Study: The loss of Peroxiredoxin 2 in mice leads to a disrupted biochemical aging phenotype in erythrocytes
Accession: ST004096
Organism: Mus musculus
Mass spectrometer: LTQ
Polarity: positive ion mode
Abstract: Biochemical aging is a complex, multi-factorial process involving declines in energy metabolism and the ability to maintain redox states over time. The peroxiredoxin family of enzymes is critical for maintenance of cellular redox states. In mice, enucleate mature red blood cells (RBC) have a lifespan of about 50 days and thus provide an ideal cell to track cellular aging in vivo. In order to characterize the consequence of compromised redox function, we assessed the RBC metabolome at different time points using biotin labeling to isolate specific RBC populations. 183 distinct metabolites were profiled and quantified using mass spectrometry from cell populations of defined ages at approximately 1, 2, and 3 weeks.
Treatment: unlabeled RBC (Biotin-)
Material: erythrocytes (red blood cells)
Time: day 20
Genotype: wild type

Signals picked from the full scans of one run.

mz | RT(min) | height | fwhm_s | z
189.2 | 5.50 | 2.9e4 | 7 | -
737.5 | 5.50 | 2.8e4 | 9 | -
861.8 | 5.50 | 2.6e4 | 7 | -
282.3 | 5.50 | 2.6e4 | 24 | -
556.1 | 5.50 | 2.5e4 | 2 | -
656.4 | 5.50 | 1.9e4 | 3 | -
231.1 | 5.50 | 1.9e4 | 5 | -
131.2 | 5.50 | 1.6e4 | 9 | -
250.2 | 5.50 | 1.4e4 | 3 | -
303.3 | 5.50 | 7.7e4 | 3 | -
842.5 | 5.50 | 7.5e4 | 3 | -
320.1 | 5.50 | 6.5e4 | 2 | -
321.2 | 5.50 | 5.3e4 | 5 | -
607.4 | 5.50 | 4.0e4 | 2 | -
160.4 | 5.50 | 3.9e4 | 4 | -
195.1 | 5.50 | 3.1e4 | 3 | -
692.5 | 5.50 | 3.0e4 | 5 | -
527.5 | 5.50 | 2.8e4 | 5 | -
513.4 | 5.50 | 2.7e4 | 4 | -
312.4 | 5.50 | 2.7e4 | 8 | -
737.2 | 5.50 | 2.3e4 | 3 | -
843.6 | 5.51 | 8.2e4 | 2 | 1
165.0 | 5.51 | 8.1e4 | 24 | -
449.5 | 5.51 | 6.3e4 | 9 | -
650.4 | 5.51 | 5.6e4 | 9 | -
604.4 | 5.51 | 5.4e4 | 4 | -
344.3 | 5.51 | 5.1e4 | 4 | -
609.7 | 5.51 | 4.1e4 | 4 | -
790.3 | 5.51 | 3.7e4 | 4 | -
864.5 | 5.51 | 3.6e4 | 5 | 1
786.5 | 5.51 | 2.9e4 | 13 | -
461.8 | 5.51 | 2.4e4 | 3 | -
847.5 | 5.51 | 2.0e4 | 8 | -
614.5 | 5.51 | 1.9e4 | 4 | -
253.2 | 5.51 | 1.6e4 | 3 | -
334.4 | 5.51 | 1.4e4 | 3 | -
560.3 | 5.51 | 7.9e4 | 2 | 1
516.4 | 5.51 | 4.9e4 | 4 | -
297.3 | 5.51 | 4.5e4 | 8 | -
696.5 | 5.51 | 2.5e4 | 7 | -
762.1 | 5.51 | 2.1e4 | 2 | -
613.6 | 5.51 | 2.0e4 | 4 | -
576.4 | 5.51 | 1.9e4 | 3 | -
432.4 | 5.52 | 7.1e4 | 3 | -
476.4 | 5.52 | 5.7e4 | 2 | -
740.9 | 5.52 | 3.7e4 | 3 | -
866.7 | 5.52 | 3.1e4 | 9 | 1
637.5 | 5.52 | 2.8e4 | 6 | -
738.3 | 5.52 | 2.8e4 | 7 | -
596.4 | 5.52 | 2.7e4 | 2 | -
761.1 | 5.52 | 2.2e4 | 4 | -
904.0 | 5.52 | 2.1e4 | 4 | -
242.2 | 5.52 | 1.8e4 | 7 | -
275.2 | 5.52 | 1.7e4 | 5 | -
577.4 | 5.52 | 1.6e4 | 4 | -
690.4 | 5.52 | 1.6e4 | 4 | -
412.3 | 5.53 | 7.0e4 | 5 | -
764.1 | 5.53 | 6.0e4 | 4 | 1
688.6 | 5.53 | 3.9e4 | 3 | -
210.2 | 5.53 | 3.6e4 | 9 | -
605.4 | 5.53 | 3.4e4 | 4 | -
600.3 | 5.53 | 3.4e4 | 2 | -
256.2 | 5.53 | 2.4e4 | 8 | -
594.4 | 5.54 | 6.1e4 | 1 | 1
649.6 | 5.54 | 5.2e4 | 2 | -
467.3 | 5.54 | 4.0e4 | 8 | -
580.4 | 5.54 | 3.7e4 | 4 | -
636.4 | 5.54 | 3.7e4 | 2 | -
878.6 | 5.54 | 3.7e4 | 5 | -
879.5 | 5.54 | 3.6e4 | 2 | -
373.3 | 5.54 | 3.5e4 | 2 | -
880.5 | 5.54 | 3.4e4 | 4 | -
887.3 | 5.54 | 3.0e4 | 4 | -
709.3 | 5.54 | 2.5e4 | 4 | -
296.3 | 5.54 | 2.5e4 | 4 | -
612.1 | 5.54 | 2.4e4 | 6 | -
590.4 | 5.54 | 2.1e4 | 4 | -
562.4 | 5.54 | 2.0e4 | 5 | -
294.3 | 5.54 | 1.9e4 | 4 | -
774.5 | 5.54 | 7.4e4 | 3 | 1
823.8 | 5.54 | 7.3e4 | 3 | 1
648.4 | 5.54 | 7.0e4 | 2 | -
839.5 | 5.54 | 6.5e4 | 2 | -
333.2 | 5.54 | 6.1e4 | 3 | -
409.3 | 5.54 | 5.5e4 | 4 | -
854.5 | 5.54 | 5.3e4 | 3 | 1
517.5 | 5.54 | 5.3e4 | 2 | -
821.8 | 5.54 | 5.0e4 | 2 | 1
788.6 | 5.54 | 5.0e4 | 3 | -
796.6 | 5.54 | 4.9e4 | 4 | -
838.5 | 5.54 | 4.5e4 | 5 | -
644.5 | 5.54 | 4.4e4 | 3 | -
439.5 | 5.54 | 4.4e4 | 3 | -
872.5 | 5.54 | 4.0e4 | 2 | -
556.4 | 5.54 | 3.9e4 | 4 | 1
414.5 | 5.54 | 3.7e4 | 2 | -
790.9 | 5.54 | 3.7e4 | 6 | -
533.3 | 5.54 | 3.4e4 | 4 | -
808.8 | 5.54 | 3.4e4 | 3 | -
874.0 | 5.54 | 3.0e4 | 5 | -
